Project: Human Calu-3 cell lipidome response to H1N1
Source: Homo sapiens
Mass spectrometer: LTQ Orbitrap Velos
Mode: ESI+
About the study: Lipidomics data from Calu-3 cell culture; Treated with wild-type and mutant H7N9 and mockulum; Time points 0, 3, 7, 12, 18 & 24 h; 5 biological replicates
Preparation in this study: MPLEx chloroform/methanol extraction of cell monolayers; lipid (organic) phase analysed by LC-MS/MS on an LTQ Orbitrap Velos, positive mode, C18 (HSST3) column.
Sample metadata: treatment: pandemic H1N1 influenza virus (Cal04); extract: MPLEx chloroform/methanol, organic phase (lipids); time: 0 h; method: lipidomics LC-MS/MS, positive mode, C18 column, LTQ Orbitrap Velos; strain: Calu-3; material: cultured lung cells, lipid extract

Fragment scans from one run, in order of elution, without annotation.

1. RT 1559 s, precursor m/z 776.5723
# 质荷比	相对强度
184.078	60
392.033	9
567.257	7
591.602	100
635.794	13
732.489	29
758.497	14
759.486	31
760.536	8
767.308	11

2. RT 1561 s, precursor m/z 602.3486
# 质荷比	相对强度
166.020	25
219.171	16
241.153	3
384.184	21
602.347	100

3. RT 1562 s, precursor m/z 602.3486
# 质荷比	相对强度
165.987	30
219.124	4
241.110	5
384.154	100
515.382	2
558.719	1
583.440	1
584.424	5
593.773	1

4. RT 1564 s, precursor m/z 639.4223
# 质荷比	相对强度
353.181	3
354.186	4
355.188	4
380.312	3
394.082	4
395.085	2
526.173	9
527.177	22
582.234	20
583.237	100

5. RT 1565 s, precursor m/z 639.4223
# 质荷比	相对强度
353.220	2
433.211	2
527.241	2
579.377	2
581.266	2
582.296	25
583.355	100
584.432	2
621.392	7
622.513	2

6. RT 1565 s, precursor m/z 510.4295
# 质荷比	相对强度
97.100	3
104.106	100
105.109	6
124.998	10
133.084	37
177.110	7
181.024	3
184.071	35
185.073	3
311.289	4

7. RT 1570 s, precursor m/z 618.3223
# 质荷比	相对强度
340.016	38
400.230	92
533.164	55
557.408	44
558.630	45
559.738	46
570.697	38
599.803	100
600.630	90
601.483	28

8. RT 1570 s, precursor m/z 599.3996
# 质荷比	相对强度
133.085	2
163.110	3
164.113	2
219.171	84
220.174	100
221.177	32
259.229	1
425.320	1
494.720	1
525.121	1

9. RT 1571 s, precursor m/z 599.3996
# 质荷比	相对强度
219.140	88
220.137	100
221.160	42
525.201	4
526.346	12
543.450	4
580.745	5
581.518	18
582.478	50
590.402	4

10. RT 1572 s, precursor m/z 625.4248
# 质荷比	相对强度
406.257	77
407.224	100
505.460	16
521.573	12
551.353	15
565.249	17
567.433	17
589.387	15
607.441	74
608.204	16

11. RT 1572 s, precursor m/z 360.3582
# 质荷比	相对强度
91.053	15
119.084	12
229.920	1
240.265	2
268.296	26
320.850	3
360.358	100

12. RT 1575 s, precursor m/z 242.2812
# 质荷比	相对强度
169.147	41
181.143	19
182.170	35
194.212	26
196.141	30
197.245	18
200.141	42
206.164	27
224.150	94
225.197	100

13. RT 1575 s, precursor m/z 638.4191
# 质荷比	相对强度
158.024	3
162.834	3
337.020	4
393.081	10
394.086	9
470.116	4
525.171	7
526.175	32
581.232	12
582.236	100

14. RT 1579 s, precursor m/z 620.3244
# 质荷比	相对强度
242.250	16
498.212	23
534.840	34
543.634	25
560.402	35
562.334	19
576.512	24
598.279	18
601.962	32
603.422	100

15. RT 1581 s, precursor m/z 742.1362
# 质荷比	相对强度
162.911	35
171.136	36
184.071	100
219.171	35
227.197	25
228.200	14
480.096	14
523.328	14
573.062	29
602.347	51

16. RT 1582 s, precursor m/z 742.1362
# 质荷比	相对强度
261.075	3
523.384	3
601.117	65
602.449	15
681.373	3
682.590	5
683.568	9
723.518	6
725.030	100
725.692	3

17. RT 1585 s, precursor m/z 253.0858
# 质荷比	相对强度
108.925	70
109.100	14
116.967	54
132.961	23
150.954	15
168.982	100
193.000	14
195.033	41
229.920	42
239.916	14

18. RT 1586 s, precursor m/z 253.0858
# 质荷比	相对强度
59.062	34
155.095	8
174.967	6
177.061	16
193.057	53
195.084	98
196.076	7
211.025	72
217.211	15
235.174	100

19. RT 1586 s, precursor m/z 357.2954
# 质荷比	相对强度
115.037	29
227.922	17
247.238	8
265.249	6
267.964	38
287.002	8
296.291	17
301.119	6
316.854	100
326.849	29

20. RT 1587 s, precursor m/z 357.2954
# 质荷比	相对强度
115.057	45
132.985	15
227.180	40
245.209	100
247.283	16
265.247	85
283.304	32
297.203	15
301.251	16
339.215	90

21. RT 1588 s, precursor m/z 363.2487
# 质荷比	相对强度
99.031	27
149.028	20
195.129	5
247.044	100
265.142	28
303.214	9
317.227	5
327.303	8
345.307	25
346.233	6

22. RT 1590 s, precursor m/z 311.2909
# 质荷比	相对强度
207.074	15
233.022	13
237.210	12
255.213	19
265.198	18
269.179	14
275.219	16
293.202	100
294.151	12
311.286	79

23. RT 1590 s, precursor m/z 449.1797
# 质荷比	相对强度
117.009	100
147.019	48
149.034	14
165.029	28
179.044	16
213.005	16
243.015	83
361.092	15
417.153	16
449.180	15

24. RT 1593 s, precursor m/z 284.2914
# 质荷比	相对强度
144.101	12
178.095	5
209.964	5
214.121	5
239.026	9
240.204	12
242.170	13
248.229	18
266.285	100
267.206	40

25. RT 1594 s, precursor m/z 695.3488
# 质荷比	相对强度
133.084	14
184.071	100
185.074	25
234.233	11
280.118	11
474.301	13
505.345	14
506.344	20
647.730	12
689.357	12

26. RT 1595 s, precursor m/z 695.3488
# 质荷比	相对强度
532.597	30
533.470	31
597.382	67
635.893	33
637.695	28
659.080	35
660.325	28
677.024	79
677.724	100
678.559	33

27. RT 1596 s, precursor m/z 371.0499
# 质荷比	相对强度
128.972	16
147.036	17
195.006	15
241.213	21
259.162	86
311.120	7
328.987	72
353.203	29
354.327	12
355.066	100

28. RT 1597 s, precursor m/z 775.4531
# 质荷比	相对强度
184.085	100
210.106	70
211.084	69
672.360	22
677.611	50
698.657	18
732.872	24
753.161	17
757.316	56
758.710	19

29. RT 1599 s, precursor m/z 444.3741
# 质荷比	相对强度
181.116	20
285.199	15
399.360	24
401.114	15
408.237	14
423.740	30
426.421	100
427.221	54
435.993	18
438.721	41

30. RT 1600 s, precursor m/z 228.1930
# 质荷比	相对强度
97.112	2
109.020	2
129.083	1
151.118	2
155.031	1
175.092	34
193.114	81
210.137	14
211.123	100
211.969	1

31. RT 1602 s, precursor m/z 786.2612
# 质荷比	相对强度
184.014	35
504.400	4
672.346	5
699.426	4
701.538	4
703.223	11
727.544	7
730.303	100
759.292	10
768.353	7

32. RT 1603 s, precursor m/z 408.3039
# 质荷比	相对强度
220.196	21
221.122	100
222.242	16
249.156	31
250.233	75
266.230	69
267.215	10
362.308	100
390.376	22
406.383	26

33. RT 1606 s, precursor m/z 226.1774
# 质荷比	相对强度
81.086	1
95.104	1
149.129	2
163.155	4
173.080	40
190.159	2
191.078	39
198.179	3
208.103	100
209.086	82

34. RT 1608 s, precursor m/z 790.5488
# 质荷比	相对强度
591.418	7
603.715	4
605.552	100
649.543	6
731.653	40
734.402	4
747.664	6
755.719	3
773.061	8
773.829	8

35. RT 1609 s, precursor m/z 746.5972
# 质荷比	相对强度
184.034	100
184.816	2
547.407	3
605.648	11
661.300	3
683.415	2
686.514	2
711.373	4
728.439	8
729.439	14

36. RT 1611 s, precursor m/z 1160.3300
# 质荷比	相对强度
298.788	4
333.888	5
376.034	3
393.869	6
436.010	8
522.045	19
568.004	21
600.030	100
901.170	3
1143.933	3

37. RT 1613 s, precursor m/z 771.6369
# 质荷比	相对强度
124.998	3
133.084	8
146.980	4
184.071	100
185.074	11
190.101	3
546.198	3
560.108	2
566.130	3
712.520	3

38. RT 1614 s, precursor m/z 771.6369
# 质荷比	相对强度
184.160	10
564.531	9
685.899	9
711.727	14
712.682	59
735.486	12
753.628	17
754.673	100
756.337	7
759.298	7

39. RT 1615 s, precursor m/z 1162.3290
# 质荷比	相对强度
378.032	6
395.865	6
438.006	7
524.044	15
570.004	24
600.035	7
601.036	6
602.029	100
640.548	3
868.131	3

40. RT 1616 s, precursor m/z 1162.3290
# 质荷比	相对强度
523.081	3
524.134	9
570.203	5
600.043	4
601.091	6
602.086	70
656.247	12
657.170	13
658.124	100
1079.364	17

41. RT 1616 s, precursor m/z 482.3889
# 质荷比	相对强度
104.106	100
128.952	4
133.084	17
177.109	5
184.070	8
283.171	13

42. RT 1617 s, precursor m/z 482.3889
# 质荷比	相对强度
277.003	14
283.231	16
419.341	8
424.166	8
436.361	6
437.366	10
440.272	6
464.428	50
465.475	100
473.839	21

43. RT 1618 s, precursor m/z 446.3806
# 质荷比	相对强度
236.036	21
324.244	25
361.114	37
388.163	15
390.276	26
411.043	24
412.259	15
428.384	72
429.155	100
430.048	68

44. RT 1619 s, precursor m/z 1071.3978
# 质荷比	相对强度
433.132	47
479.147	13
511.200	100
567.219	93
927.356	12
959.351	54
967.033	15
983.532	19
1015.448	100
1039.500	27

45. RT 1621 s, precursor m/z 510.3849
# 质荷比	相对强度
104.106	100
124.998	3
167.977	2
184.071	16
449.234	5
510.384	41

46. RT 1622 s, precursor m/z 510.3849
# 质荷比	相对强度
167.910	11
184.109	6
327.278	1
433.340	4
449.344	100
450.304	4
451.362	9
452.192	2
492.326	14
493.496	14

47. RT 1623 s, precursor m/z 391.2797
# 质荷比	相对强度
113.073	20
130.972	23
148.956	100
167.077	41
261.061	23
279.111	81
281.264	21
299.306	38
317.360	9
373.319	68

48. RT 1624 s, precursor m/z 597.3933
# 质荷比	相对强度
203.128	1
219.120	100
468.112	1
511.614	1
512.295	3
524.199	6
537.101	2
539.368	2
579.473	13
580.376	23

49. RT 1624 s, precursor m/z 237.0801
# 质荷比	相对强度
116.967	80
134.977	10
152.987	3
195.033	100
237.080	7

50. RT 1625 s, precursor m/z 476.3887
# 质荷比	相对强度
94.123	3
96.076	3
133.084	16
177.110	4
222.974	6
223.975	39
224.976	67
239.942	3
309.275	100
348.885	3

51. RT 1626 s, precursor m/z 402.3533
# 质荷比	相对强度
98.095	3
114.090	1
116.106	3
156.136	15
174.147	96
192.157	1
269.244	72
283.259	5
384.343	5
402.353	100

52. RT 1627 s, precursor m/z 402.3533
# 质荷比	相对强度
156.132	5
174.095	45
269.221	100
270.312	1
283.222	7
342.146	1
384.323	13
385.284	5

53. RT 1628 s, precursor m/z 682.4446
# 质荷比	相对强度
117.090	2
131.069	1
133.084	14
134.088	1
177.110	5
353.183	8
525.207	1
581.271	21
637.332	100

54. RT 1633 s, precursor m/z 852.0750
# 质荷比	相对强度
669.810	3
764.657	20
765.509	4
767.151	5
773.463	5
792.657	8
793.552	10
806.420	5
834.120	4
835.046	100

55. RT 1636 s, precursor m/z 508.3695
# 质荷比	相对强度
104.141	11
181.086	23
184.022	14
240.161	41
445.328	27
448.243	13
451.326	14
452.306	12
490.406	67
491.499	100

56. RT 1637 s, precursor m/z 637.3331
# 质荷比	相对强度
165.029	15
241.059	8
297.121	12
353.183	100
393.081	4
525.151	6
525.215	22
581.199	10
581.277	85
637.334	87

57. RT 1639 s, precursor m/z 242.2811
# 质荷比	相对强度
169.111	17
182.988	34
184.183	50
200.121	25
200.872	15
206.200	16
207.091	17
214.221	15
224.193	100
225.157	95

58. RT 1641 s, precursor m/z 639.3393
# 质荷比	相对强度
165.029	23
298.124	11
353.183	38
354.186	67
355.189	57
526.214	12
527.218	27
582.276	24
583.279	100
639.339	80

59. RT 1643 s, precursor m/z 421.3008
# 质荷比	相对强度
154.956	26
165.102	10
227.083	9
333.240	11
361.192	53
375.327	10
385.152	20
403.262	100
404.385	20
406.867	10

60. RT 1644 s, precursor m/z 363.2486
# 质荷比	相对强度
94.048	2
106.855	2
109.100	3
123.115	4
136.140	2
149.021	100
159.113	4
182.975	2
307.108	2
322.847	11

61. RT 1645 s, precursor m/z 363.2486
# 质荷比	相对强度
99.094	25
148.964	19
247.031	100
265.107	15
303.123	2
327.255	1
345.242	6
346.307	1

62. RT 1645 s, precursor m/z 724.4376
# 质荷比	相对强度
133.084	9
146.981	9
184.070	38
185.075	8
353.183	27
361.270	12
429.047	9
518.627	8
581.269	43
637.331	100

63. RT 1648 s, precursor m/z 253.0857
# 质荷比	相对强度
108.925	55
109.100	11
116.966	35
132.961	27
150.953	15
168.981	100
192.999	15
195.033	48
229.920	89
239.916	24

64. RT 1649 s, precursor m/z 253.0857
# 质荷比	相对强度
164.958	7
174.953	5
192.982	38
194.966	100
197.183	7
207.202	7
210.980	65
217.208	12
235.145	83
236.163	6

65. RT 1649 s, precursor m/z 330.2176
# 质荷比	相对强度
95.085	14
98.983	38
130.084	15
148.094	16
210.097	11
265.937	40
269.265	14
270.239	69
282.310	18
312.322	100

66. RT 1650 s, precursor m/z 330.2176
# 质荷比	相对强度
130.162	10
209.131	12
251.060	13
268.178	16
270.116	82
285.140	11
294.839	26
312.209	100
313.176	38
321.167	11

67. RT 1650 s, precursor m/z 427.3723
# 质荷比	相对强度
101.058	50
111.043	100
129.053	62
131.945	2
147.063	7
269.207	7
318.850	3
324.322	5
357.906	2
371.193	10

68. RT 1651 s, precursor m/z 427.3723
# 质荷比	相对强度
110.996	3
129.028	13
269.136	100
287.191	24
311.353	2
315.225	2
367.305	4
371.287	7
409.317	10
410.340	3

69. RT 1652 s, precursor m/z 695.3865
# 质荷比	相对强度
107.909	2
184.070	22
185.072	6
186.072	3
314.370	3
353.182	15
402.759	2
581.270	32
637.332	100
695.381	9

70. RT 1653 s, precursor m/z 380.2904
# 质荷比	相对强度
212.104	2
268.166	16
324.228	12
380.289	100

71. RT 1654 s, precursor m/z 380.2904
# 质荷比	相对强度
212.092	3
268.117	100
304.170	1
321.195	3
324.212	66
362.217	7
363.274	7

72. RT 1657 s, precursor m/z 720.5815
# 质荷比	相对强度
183.991	100
185.075	5
605.710	11
635.189	6
648.594	3
660.617	7
662.416	4
677.006	3
702.417	10
703.466	13

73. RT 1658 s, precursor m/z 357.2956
# 质荷比	相对强度
115.037	25
227.922	22
267.964	31
276.811	4
287.003	6
296.291	8
298.842	6
316.854	100
317.855	4
326.849	28

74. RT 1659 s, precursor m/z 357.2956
# 质荷比	相对强度
113.105	5
115.134	32
133.004	15
227.146	20
245.163	100
265.274	13
297.274	7
299.302	5
339.333	41
340.220	7

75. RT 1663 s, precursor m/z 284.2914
# 质荷比	相对强度
127.072	7
170.112	5
196.130	6
199.198	5
224.219	16
228.118	13
239.112	7
249.230	17
266.269	100
267.183	92

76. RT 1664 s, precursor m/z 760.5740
# 质荷比	相对强度
183.971	100
280.977	5
282.066	4
504.286	6
505.261	8
547.288	5
575.593	8
675.281	11
742.313	9
743.495	11

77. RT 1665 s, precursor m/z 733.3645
# 质荷比	相对强度
183.978	100
547.367	8
576.304	61
648.188	10
660.142	14
674.971	17
675.742	10
714.686	28
715.630	23
716.446	17

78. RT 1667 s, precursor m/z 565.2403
# 质荷比	相对强度
159.078	7
215.140	16
223.048	32
271.202	21
279.110	22
335.172	10
377.086	15
453.116	18
509.177	19
565.239	100

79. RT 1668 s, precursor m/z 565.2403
# 质荷比	相对强度
215.059	6
241.233	5
271.162	17
279.095	8
335.172	28
371.085	9
453.112	10
509.190	100
547.363	12
548.354	8

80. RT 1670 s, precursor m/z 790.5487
# 质荷比	相对强度
591.402	8
605.573	100
649.609	6
705.281	5
731.509	21
734.359	9
747.580	6
772.577	8
773.552	5
781.536	4

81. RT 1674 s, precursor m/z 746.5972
# 质荷比	相对强度
183.987	100
463.320	4
547.406	4
561.504	5
605.642	21
661.370	9
703.059	4
728.005	7
728.773	13
729.665	15

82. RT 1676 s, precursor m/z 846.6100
# 质荷比	相对强度
659.765	8
661.700	100
726.587	8
744.451	5
759.606	13
761.674	17
786.292	8
787.689	20
828.685	14
829.581	16

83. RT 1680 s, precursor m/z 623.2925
# 质荷比	相对强度
367.312	17
493.229	23
521.233	19
563.257	100
567.310	23
579.394	35
591.494	24
592.877	16
604.853	44
605.690	21

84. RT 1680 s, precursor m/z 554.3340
# 质荷比	相对强度
91.053	25
117.068	61
129.068	17
184.071	100
185.074	32
186.075	13
199.130	46
207.114	39
311.290	58
496.091	10

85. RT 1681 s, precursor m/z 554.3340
# 质荷比	相对强度
183.974	22
185.086	10
199.113	13
207.025	100
221.041	23
311.255	34
325.222	11
519.274	49
536.414	13
537.416	20

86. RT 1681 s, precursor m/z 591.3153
# 质荷比	相对强度
128.952	3
133.084	7
179.003	4
233.090	3
291.229	4
292.231	2
353.150	3
495.087	7
559.292	4
591.315	100

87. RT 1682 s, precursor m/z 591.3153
# 质荷比	相对强度
473.350	13
495.097	9
506.157	9
530.797	18
531.462	19
533.302	19
559.420	44
560.317	24
573.304	100
574.408	82

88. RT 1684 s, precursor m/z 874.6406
# 质荷比	相对强度
590.269	12
689.794	100
754.494	11
763.381	10
787.609	31
789.508	8
815.570	16
856.503	25
857.375	21
874.632	14

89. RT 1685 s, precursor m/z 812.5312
# 质荷比	相对强度
184.094	11
207.987	71
594.438	10
605.564	73
627.563	47
714.600	43
725.603	100
752.515	11
753.544	10
794.698	14

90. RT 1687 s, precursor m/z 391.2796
# 质荷比	相对强度
71.069	8
113.069	29
148.955	84
166.945	15
251.081	6
260.951	24
279.068	100
279.860	1
333.366	2
373.285	9

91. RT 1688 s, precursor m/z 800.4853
# 质荷比	相对强度
184.085	100
591.617	30
593.716	56
713.642	19
715.188	30
741.564	29
742.655	23
768.263	20
782.412	68
783.211	37

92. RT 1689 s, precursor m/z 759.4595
# 质荷比	相对强度
184.089	13
217.127	11
219.049	23
468.185	21
524.284	100
629.680	13
630.401	55
686.313	19
742.453	11
759.464	5

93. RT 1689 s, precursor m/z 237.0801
# 质荷比	相对强度
116.967	80
134.977	10
152.987	3
195.033	100
227.922	2
237.080	7

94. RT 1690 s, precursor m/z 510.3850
# 质荷比	相对强度
104.106	100
124.998	8
167.978	1
184.071	33
449.232	2
510.384	11

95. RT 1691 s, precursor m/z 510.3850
# 质荷比	相对强度
425.223	15
449.298	46
451.266	17
452.158	18
453.002	27
454.216	13
466.809	12
492.518	82
493.488	100
494.265	15

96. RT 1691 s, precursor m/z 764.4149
# 质荷比	相对强度
184.071	3
219.171	9
242.075	3
285.081	6
300.091	1
327.162	1
328.086	12
546.249	35
736.418	8
764.414	100

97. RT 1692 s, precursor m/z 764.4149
# 质荷比	相对强度
285.034	7
328.065	14
518.305	2
546.284	100
547.241	13
579.462	4
708.461	4
736.428	31
737.474	9
746.789	2

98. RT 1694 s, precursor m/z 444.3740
# 质荷比	相对强度
283.289	3
311.224	100
325.379	5
341.038	3
384.353	6
385.177	5
388.093	4
399.933	3
426.385	14
427.368	15

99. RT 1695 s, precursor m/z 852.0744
# 质荷比	相对强度
309.192	4
754.515	5
764.482	9
765.526	14
766.875	5
767.716	4
792.812	11
793.719	13
833.758	11
835.058	100

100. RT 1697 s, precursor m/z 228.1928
# 质荷比	相对强度
95.081	1
109.142	2
111.146	2
151.198	2
175.128	34
193.130	83
194.019	1
210.174	12
211.144	100

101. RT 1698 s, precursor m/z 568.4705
# 质荷比	相对强度
97.100	10
111.116	4
117.089	7
133.084	100
165.819	3
177.109	20
223.814	3
275.995	3
398.721	4
509.224	3

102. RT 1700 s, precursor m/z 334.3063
# 质荷比	相对强度
198.217	8
210.148	9
212.103	8
224.155	8
238.208	9
252.285	7
278.222	14
299.320	25
316.306	7
317.261	100

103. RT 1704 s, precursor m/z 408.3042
# 质荷比	相对强度
95.084	40
107.084	20
109.100	43
121.100	36
123.115	31
135.115	28
136.041	100
137.131	17
149.130	44
163.146	18

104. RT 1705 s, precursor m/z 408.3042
# 质荷比	相对强度
135.945	100
177.181	26
217.255	32
220.170	31
221.194	75
250.232	65
266.242	49
273.252	40
305.209	39
391.392	52

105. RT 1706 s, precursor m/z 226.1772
# 质荷比	相对强度
95.131	1
131.108	2
149.172	2
163.160	5
167.153	2
173.123	35
191.099	36
198.182	2
208.180	100
209.128	67

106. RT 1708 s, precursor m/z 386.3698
# 质荷比	相对强度
93.055	7
99.981	7
139.013	6
140.882	7
213.809	6
244.890	6
297.275	9
324.321	14
325.325	100
350.291	7

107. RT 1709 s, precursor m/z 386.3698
# 质荷比	相对强度
283.297	12
288.098	10
325.331	97
326.248	25
327.152	15
342.111	9
345.242	12
354.399	16
368.287	100
369.151	14

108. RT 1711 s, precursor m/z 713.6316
# 质荷比	相对强度
321.235	9
328.376	9
377.232	7
528.356	4
584.225	7
640.415	14
653.367	6
655.534	5
695.601	17
696.508	100

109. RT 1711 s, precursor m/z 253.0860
# 质荷比	相对强度
108.925	78
116.966	58
126.935	13
132.961	26
150.953	19
168.982	100
193.000	12
195.033	49
229.920	78
239.915	27

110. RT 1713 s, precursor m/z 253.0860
# 质荷比	相对强度
137.106	5
151.145	5
165.079	5
175.052	11
192.988	48
195.054	90
207.253	8
211.050	78
217.135	17
235.197	100

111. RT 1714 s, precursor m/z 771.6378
# 质荷比	相对强度
184.005	57
564.741	13
566.679	11
577.156	14
627.410	13
712.569	100
720.424	10
729.688	12
753.467	25
754.557	30

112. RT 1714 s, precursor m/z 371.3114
# 质荷比	相对强度
116.966	14
118.982	2
149.043	3
159.013	3
192.895	2
195.033	100
268.946	8
310.992	9
329.003	10
353.039	4

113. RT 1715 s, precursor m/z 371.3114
# 质荷比	相对强度
128.981	16
147.016	16
195.002	13
241.118	19
259.129	61
283.156	23
310.795	12
328.954	60
353.237	100
355.093	39

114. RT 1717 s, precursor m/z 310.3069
# 质荷比	相对强度
309.267	1
309.322	2
310.133	1
310.163	1
310.180	1
310.220	2
310.259	2
310.306	100
310.378	1

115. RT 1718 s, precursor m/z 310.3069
# 质荷比	相对强度
166.122	16
222.129	14
239.206	12
250.001	12
264.253	14
265.221	10
268.033	10
273.891	12
292.275	100
293.217	30

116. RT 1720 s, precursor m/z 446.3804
# 质荷比	相对强度
218.062	24
383.061	17
386.182	87
401.119	27
411.296	12
416.328	11
428.291	90
429.237	100
430.150	82
437.301	13

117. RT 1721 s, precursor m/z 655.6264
# 质荷比	相对强度
193.098	8
223.108	7
329.093	8
330.097	8
331.089	13
411.051	10
542.153	24
543.148	58
598.214	14
599.213	100

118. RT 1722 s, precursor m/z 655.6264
# 质荷比	相对强度
535.216	4
543.248	11
570.502	4
597.379	5
598.311	19
599.243	100
600.171	9
637.378	15
638.353	55
639.214	6
